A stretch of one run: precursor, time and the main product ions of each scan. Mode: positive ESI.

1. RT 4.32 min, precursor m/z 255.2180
[95.056, 1000];[93.040, 927];[107.057, 911];[83.054, 838];[121.075, 835];[97.035, 626];[135.092, 543];[81.038, 513];[149.109, 491];[97.072, 477];[79.022, 455];[69.036, 382];[109.073, 356];[163.127, 330];[111.052, 291];[91.024, 257];[219.195, 242];[125.070, 207];[83.017, 204];[177.145, 181];[139.088, 178];[123.091, 131];[67.020, 123];[167.121, 107];[153.104, 106];[105.041, 103];[71.052, 99];[94.043, 94];[111.090, 81];[122.078, 77];[136.095, 71];[181.138, 61];[101.030, 59];[102.062, 58];[85.068, 57];[73.031, 49].

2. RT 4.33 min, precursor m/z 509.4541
[237.206, 1000];[219.194, 756];[135.092, 455];[149.110, 375];[121.075, 352];[163.127, 236];[95.056, 224];[139.087, 205];[97.072, 200];[153.105, 180];[238.209, 175];[109.073, 168];[123.091, 167];[83.054, 163];[137.108, 149];[473.430, 140];[81.038, 139];[167.122, 135];[107.058, 134];[220.198, 133];[125.070, 125];[436.254, 112];[255.218, 111];[177.143, 101];[93.039, 100];[111.053, 91];[97.035, 89];[181.138, 88];[111.089, 84];[136.096, 60];[474.435, 60];[195.156, 55];[69.036, 55];[472.232, 52];[150.113, 48];[157.101, 45].

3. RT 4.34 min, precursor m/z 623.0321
[623.031, 1000];[540.005, 829];[477.985, 298];[558.015, 253];[475.989, 173];[393.965, 170];[455.983, 151];[413.971, 113];[415.966, 107];[541.008, 92];[331.945, 85];[351.952, 73];[289.931, 58];[457.980, 52];[269.923, 39].

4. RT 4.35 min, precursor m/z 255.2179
[107.057, 1000];[93.039, 879];[121.075, 788];[95.056, 760];[135.092, 746];[83.053, 745];[81.037, 741];[97.071, 737];[97.035, 698];[69.036, 697];[149.109, 518];[79.022, 474];[163.126, 366];[109.074, 312];[125.070, 278];[111.052, 251];[139.087, 247];[153.104, 247];[91.024, 243];[67.021, 236];[123.090, 170];[83.018, 155];[108.062, 129];[136.095, 129];[105.042, 122];[177.143, 112];[111.088, 102];[219.192, 99];[71.053, 90];[122.078, 90];[150.112, 89];[167.121, 88];[237.208, 77];[84.058, 75];[137.109, 73];[85.070, 72].

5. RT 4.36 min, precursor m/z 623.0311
[623.032, 1000];[540.004, 823];[477.986, 326];[558.015, 279];[393.964, 171];[475.989, 170];[455.983, 155];[415.967, 117];[413.970, 110];[541.007, 98];[331.944, 88];[351.951, 66];[289.931, 47];[367.253, 47];[457.978, 43];[395.960, 40];[353.948, 36].

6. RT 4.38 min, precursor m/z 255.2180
[107.057, 1000];[121.075, 812];[93.040, 760];[95.056, 751];[97.071, 680];[135.092, 674];[81.038, 651];[97.035, 629];[83.054, 600];[69.036, 545];[79.021, 435];[149.110, 433];[109.073, 423];[111.053, 384];[163.126, 302];[139.089, 255];[125.070, 252];[91.023, 243];[67.020, 239];[123.091, 233];[83.017, 164];[167.122, 164];[111.090, 161];[153.105, 161];[219.195, 122];[105.043, 103];[177.145, 94];[94.045, 87];[137.106, 86];[133.078, 82];[84.057, 81];[108.062, 64];[136.096, 58];[122.080, 55];[181.139, 52];[96.059, 52].

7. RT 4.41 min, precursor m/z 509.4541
[410.228, 1000];[268.121, 776];[454.219, 411];[411.233, 367];[135.093, 218];[237.206, 216];[219.196, 191];[455.224, 164];[481.232, 151];[95.056, 133];[340.182, 131];[109.073, 119];[163.126, 115];[269.122, 110];[121.078, 106];[97.034, 91];[238.207, 89];[507.358, 79];[123.090, 77];[507.318, 76];[211.091, 74];[473.439, 72];[153.105, 68];[83.053, 67];[116.027, 66];[97.071, 64];[149.109, 61];[181.137, 59];[139.086, 54];[373.196, 54];[178.146, 51];[111.089, 49];[81.038, 48];[209.060, 46];[507.451, 41];[243.121, 40].

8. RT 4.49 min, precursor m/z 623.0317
[623.032, 1000];[540.004, 820];[477.986, 296];[558.015, 249];[475.991, 158];[455.983, 156];[393.964, 151];[538.256, 129];[413.971, 109];[565.244, 105];[415.967, 105];[541.007, 87];[331.945, 77];[351.952, 72];[521.251, 53];[566.250, 49];[289.931, 49];[457.979, 42];[353.949, 35];[478.983, 35].

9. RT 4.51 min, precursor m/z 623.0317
[623.031, 1000];[540.004, 788];[477.986, 299];[558.015, 249];[393.964, 162];[475.989, 161];[455.984, 146];[538.255, 107];[413.972, 106];[415.966, 99];[331.943, 90];[541.005, 87];[565.243, 77];[351.953, 65];[289.931, 47];[521.254, 43];[457.979, 39];[559.019, 37];[566.247, 37];[353.946, 35].

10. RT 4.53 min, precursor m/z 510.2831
[410.228, 1000];[268.121, 564];[454.219, 455];[411.230, 187];[269.122, 147];[510.283, 131];[399.184, 94];[340.181, 85];[508.410, 78];[455.222, 61];[412.230, 61];[95.056, 51];[107.059, 47];[205.070, 47];[410.188, 47];[177.069, 45];[423.225, 44];[183.081, 43].

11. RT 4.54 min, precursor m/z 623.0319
[623.032, 1000];[540.004, 928];[477.986, 348];[558.015, 277];[475.990, 211];[393.964, 210];[455.984, 174];[538.256, 140];[413.970, 137];[331.944, 127];[415.967, 116];[565.243, 109];[541.006, 91];[351.952, 74];[289.932, 62];[457.978, 54];[521.252, 51];[353.947, 46];[269.923, 45];[566.249, 45];[290.916, 44];[373.958, 44];[395.960, 40];[478.984, 38];[329.948, 37].

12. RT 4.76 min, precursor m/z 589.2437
[589.244, 1000];[533.252, 350];[529.219, 123];[530.228, 78];[534.256, 60];[485.229, 57];[531.235, 55];[505.222, 34];[460.220, 33];[564.238, 33];[461.229, 30];[487.239, 27];[486.229, 27];[551.265, 25];[471.217, 25];[558.015, 23];[472.220, 19];[532.241, 19];[561.247, 19];[565.276, 19];[447.213, 16].

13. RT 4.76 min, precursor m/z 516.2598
[398.276, 1000];[400.273, 292];[399.280, 210];[480.282, 193];[362.299, 184];[444.303, 67];[177.069, 62];[481.284, 57];[482.278, 53];[401.278, 41].

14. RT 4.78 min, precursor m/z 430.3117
[430.310, 1000];[116.026, 923];[150.017, 309];[87.991, 249];[148.001, 148];[117.028, 56];[118.022, 41].

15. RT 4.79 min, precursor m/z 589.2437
[533.253, 1000];[589.243, 296];[534.257, 155];[460.222, 112];[505.222, 106];[461.228, 89];[565.278, 57];[447.213, 55];[564.235, 53].

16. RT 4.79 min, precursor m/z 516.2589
[398.275, 1000];[400.274, 262];[399.279, 261];[480.281, 228];[362.297, 142];[482.279, 70];[481.283, 48];[401.278, 43];[444.306, 43];[177.068, 42].

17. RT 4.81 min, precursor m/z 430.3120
[430.312, 1000];[116.026, 977];[150.018, 308];[87.991, 204];[148.002, 117];[117.029, 73];[118.022, 46].

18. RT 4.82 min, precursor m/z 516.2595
[398.276, 1000];[400.273, 305];[399.279, 284];[480.282, 235];[362.298, 131];[177.068, 72];[481.284, 69];[482.279, 64];[401.276, 46];[287.148, 40].

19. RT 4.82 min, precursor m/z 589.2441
[533.253, 1000];[534.256, 144];[460.222, 107];[505.222, 102];[589.244, 100];[461.230, 92];[565.279, 63];[564.236, 57];[447.213, 53];[492.249, 42].

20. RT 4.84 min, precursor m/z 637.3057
[581.242, 1000];[525.177, 375];[637.305, 336];[582.245, 330];[393.079, 325];[337.014, 281];[552.268, 231];[551.262, 156];[526.182, 101];[147.093, 82];[583.250, 66];[553.273, 66];[469.112, 62];[394.083, 59];[239.032, 49].

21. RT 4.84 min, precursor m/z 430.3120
[116.026, 1000];[430.311, 1000];[150.017, 381];[87.991, 305];[148.001, 131];[117.029, 56];[118.022, 47].

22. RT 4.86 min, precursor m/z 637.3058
[581.242, 1000];[525.178, 416];[582.245, 351];[393.080, 337];[637.305, 336];[337.014, 285];[552.270, 134];[551.263, 109];[526.180, 106];[469.113, 75];[394.083, 64];[147.094, 61];[583.249, 53];[239.031, 43];[338.018, 41].

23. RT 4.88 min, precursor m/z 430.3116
[430.312, 1000];[116.026, 877];[150.018, 297];[87.990, 203];[148.001, 137];[117.029, 61].

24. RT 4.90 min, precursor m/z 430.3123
[430.312, 1000];[116.026, 921];[150.018, 352];[87.991, 220];[148.002, 142];[117.029, 61].

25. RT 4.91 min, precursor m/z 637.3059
[581.242, 1000];[525.178, 429];[393.080, 383];[337.015, 351];[637.305, 322];[582.245, 311];[551.264, 114];[526.180, 112];[469.113, 89];[147.094, 78];[394.083, 61];[583.248, 58];[552.269, 58];[338.017, 55];[239.032, 46].

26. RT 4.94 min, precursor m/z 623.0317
[623.032, 1000];[540.003, 793];[477.985, 279];[558.015, 241];[475.990, 164];[393.964, 160];[455.982, 143];[415.966, 104];[413.971, 99];[541.006, 83];[331.944, 79];[351.951, 60];[289.931, 50];[457.978, 47];[591.261, 38];[269.924, 36];[478.983, 34].

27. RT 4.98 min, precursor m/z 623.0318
[623.031, 1000];[540.004, 817];[477.986, 322];[558.015, 264];[393.963, 165];[475.991, 162];[455.983, 161];[413.970, 107];[415.966, 105];[541.007, 90];[331.944, 84];[351.951, 63];[457.979, 49];[289.932, 48];[478.986, 38];[290.915, 35].

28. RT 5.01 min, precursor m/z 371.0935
[284.998, 1000];[266.985, 442];[299.050, 340];[268.966, 285];[73.014, 239];[285.998, 223];[286.996, 160];[281.038, 157];[167.035, 148];[283.020, 111];[303.011, 93];[355.059, 93];[267.986, 88];[300.051, 88];[269.965, 77];[91.026, 76];[225.027, 67];[149.023, 61];[169.014, 56];[270.964, 54];[265.005, 53];[284.020, 49];[301.047, 44].

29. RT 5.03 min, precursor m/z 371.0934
[284.997, 1000];[266.986, 487];[299.051, 423];[73.014, 295];[268.967, 272];[285.997, 233];[286.996, 155];[283.020, 119];[281.039, 115];[303.009, 102];[91.027, 101];[267.987, 97];[167.034, 88];[355.061, 78];[300.053, 77];[269.966, 70];[301.052, 66];[225.026, 52];[149.020, 45];[282.038, 43];[270.962, 40].

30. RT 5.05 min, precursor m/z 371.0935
[284.998, 1000];[266.986, 476];[299.049, 355];[268.966, 284];[285.998, 257];[73.013, 240];[286.996, 145];[281.038, 123];[355.062, 105];[267.986, 103];[300.050, 99];[167.034, 97];[303.009, 96];[283.018, 84];[149.023, 82];[91.027, 64];[269.965, 64];[301.050, 57];[225.029, 49];[169.013, 48];[250.952, 43].

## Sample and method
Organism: Moorena sp.
Mass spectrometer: impact HD
Setting: American Samoa
Extract: dichloromethane-methanol (2:1)
Material: cyanobacterial biomass
Latitude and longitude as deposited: 14.28 S, 170.64 W
Study: Moorena bouillonii extracts
Repository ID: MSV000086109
